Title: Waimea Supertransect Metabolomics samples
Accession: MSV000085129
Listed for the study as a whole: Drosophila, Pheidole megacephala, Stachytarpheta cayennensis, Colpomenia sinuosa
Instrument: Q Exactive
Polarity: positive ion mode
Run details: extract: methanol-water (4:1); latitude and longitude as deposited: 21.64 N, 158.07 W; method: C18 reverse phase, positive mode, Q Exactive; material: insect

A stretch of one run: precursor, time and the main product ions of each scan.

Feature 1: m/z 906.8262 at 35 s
Peak m/z = 90.9772; 158.9642; 164.0299; 226.9517; 362.9265; 430.9142
I = 28; 41; 7; 100; 23; 18

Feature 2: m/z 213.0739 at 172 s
Peak m/z = 80.9087; 84.9605; 88.0766; 125.9860; 127.0374; 135.0449; 213.0736
I = 6; 8; 14; 6; 12; 6; 100

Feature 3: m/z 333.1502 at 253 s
Peak m/z = 119.0870; 128.9538; 156.0549; 270.1593; 333.1501
I = 5; 7; 16; 13; 100

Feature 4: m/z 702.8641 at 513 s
Peak m/z = 90.9772; 158.9642; 226.9518; 294.9385; 362.9265; 430.9135
I = 40; 51; 100; 4; 22; 5

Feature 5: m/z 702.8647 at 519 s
Peak m/z = 90.9773; 158.9643; 226.9517; 294.9395; 362.9271; 430.9141
I = 43; 57; 100; 4; 17; 4

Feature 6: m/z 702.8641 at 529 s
Peak m/z = 90.9773; 158.9642; 226.9518; 294.9396; 362.9256; 430.9164
I = 41; 49; 100; 5; 19; 5

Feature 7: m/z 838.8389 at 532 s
Peak m/z = 90.9772; 158.9643; 226.9517; 294.9391; 362.9265; 430.9164
I = 25; 42; 100; 7; 24; 19

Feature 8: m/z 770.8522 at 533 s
Peak m/z = 90.9773; 158.9643; 226.9518; 294.9389; 362.9266; 430.9132
I = 34; 49; 100; 4; 17; 9

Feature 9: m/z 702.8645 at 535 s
Peak m/z = 90.9773; 158.9642; 226.9517; 294.9403; 362.9270; 430.9169
I = 46; 53; 100; 5; 22; 4

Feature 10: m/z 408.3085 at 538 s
Peak m/z = 81.0192; 94.0270; 108.0425; 122.0581; 136.0736; 150.0893; 164.1050; 178.1203; 192.1366; 206.1515; 220.1674; 221.1750; 236.1622; 248.1629; 250.1781; 266.1731; 309.8059; 321.8003
I = 79; 36; 9; 7; 11; 17; 21; 19; 11; 12; 4; 28; 6; 9; 100; 26; 4; 4

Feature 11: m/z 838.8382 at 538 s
Peak m/z = 90.9773; 158.9642; 226.9516; 294.9414; 362.9261; 430.9148
I = 29; 46; 100; 6; 22; 15

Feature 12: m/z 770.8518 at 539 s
Peak m/z = 90.9773; 158.9643; 226.9518; 294.9400; 362.9276; 430.9146
I = 37; 48; 100; 4; 19; 10

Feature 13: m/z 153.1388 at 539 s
Peak m/z = 79.9974; 88.0050; 89.0026; 98.0078; 101.0118; 112.0185; 112.0876; 117.9600; 118.9675; 135.9701; 140.9754; 153.1389
I = 1; 1; 15; 3; 1; 3; 1; 5; 1; 3; 2; 100

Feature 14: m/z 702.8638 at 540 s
Peak m/z = 90.9773; 158.9643; 226.9517; 294.9397; 362.9269; 430.9135
I = 36; 54; 100; 3; 15; 4

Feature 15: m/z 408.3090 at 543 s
Peak m/z = 81.0192; 93.9836; 94.0268; 95.0345; 108.0431; 122.0581; 150.0896; 164.1048; 178.1206; 192.1368; 206.1523; 221.1743; 236.1608; 248.1614; 250.1782; 266.1717; 309.7942
I = 72; 6; 22; 7; 7; 6; 15; 10; 15; 12; 14; 26; 8; 11; 100; 24; 8

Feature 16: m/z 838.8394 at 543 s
Peak m/z = 90.9773; 158.9643; 226.9517; 294.9393; 362.9265; 430.9151
I = 30; 48; 100; 3; 28; 17

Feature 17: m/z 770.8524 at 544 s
Peak m/z = 90.9773; 158.9643; 226.9517; 294.9399; 362.9271; 430.9137
I = 38; 50; 100; 4; 17; 9

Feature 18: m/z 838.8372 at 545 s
Peak m/z = 90.9772; 158.9643; 226.9517; 294.9385; 362.9268; 430.9150
I = 24; 36; 100; 4; 21; 13

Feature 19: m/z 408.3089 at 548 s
Peak m/z = 81.0193; 94.0270; 108.0424; 122.0584; 128.0714; 136.0738; 150.0895; 164.1053; 178.1208; 192.1363; 206.1528; 221.1753; 226.0069; 236.1632; 248.1620; 250.1777; 266.1725; 362.3039
I = 100; 43; 12; 11; 16; 20; 8; 23; 17; 15; 17; 29; 6; 11; 8; 100; 31; 8

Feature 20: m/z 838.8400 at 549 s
Peak m/z = 90.9773; 158.9644; 226.9518; 294.9402; 362.9265; 430.9145
I = 31; 40; 100; 3; 23; 20

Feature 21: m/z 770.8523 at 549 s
Peak m/z = 90.9773; 158.9643; 226.9518; 362.9262; 430.9150
I = 37; 48; 100; 14; 8

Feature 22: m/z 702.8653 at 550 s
Peak m/z = 90.9773; 158.9642; 226.9517; 294.9405; 362.9269; 430.9131
I = 37; 56; 100; 5; 19; 6

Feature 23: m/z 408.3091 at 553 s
Peak m/z = 81.0193; 94.0271; 95.0348; 108.0429; 122.0579; 128.0709; 136.0735; 150.0894; 151.0981; 164.1051; 178.1205; 192.1370; 206.1508; 221.1757; 236.1632; 250.1779; 266.1734; 309.7961
I = 100; 38; 5; 10; 7; 19; 14; 16; 4; 22; 25; 14; 19; 40; 11; 95; 22; 4

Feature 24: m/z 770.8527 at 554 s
Peak m/z = 90.9772; 158.9643; 226.9518; 294.9388; 362.9269; 430.9133
I = 37; 44; 100; 4; 21; 9

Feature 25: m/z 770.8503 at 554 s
Peak m/z = 90.9773; 158.9643; 226.9517; 294.9404; 362.9264; 430.9149
I = 31; 40; 100; 5; 19; 8

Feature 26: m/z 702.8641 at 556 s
Peak m/z = 90.9773; 158.9643; 226.9517; 294.9398; 362.9271; 430.9128
I = 39; 47; 100; 4; 18; 3

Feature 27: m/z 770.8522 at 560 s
Peak m/z = 90.9773; 158.9643; 226.9518; 294.9393; 362.9270; 430.9132
I = 36; 50; 100; 3; 20; 9

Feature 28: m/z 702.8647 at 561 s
Peak m/z = 90.9773; 158.9643; 226.9517; 294.9391; 362.9264; 430.9143
I = 40; 53; 100; 5; 18; 4

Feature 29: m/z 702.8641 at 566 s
Peak m/z = 90.9773; 158.9643; 226.9517; 294.9394; 362.9270; 430.9146
I = 41; 51; 100; 4; 18; 5

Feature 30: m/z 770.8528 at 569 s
Peak m/z = 90.9773; 158.9643; 226.9518; 294.9391; 362.9266; 430.9139
I = 35; 49; 100; 5; 21; 8
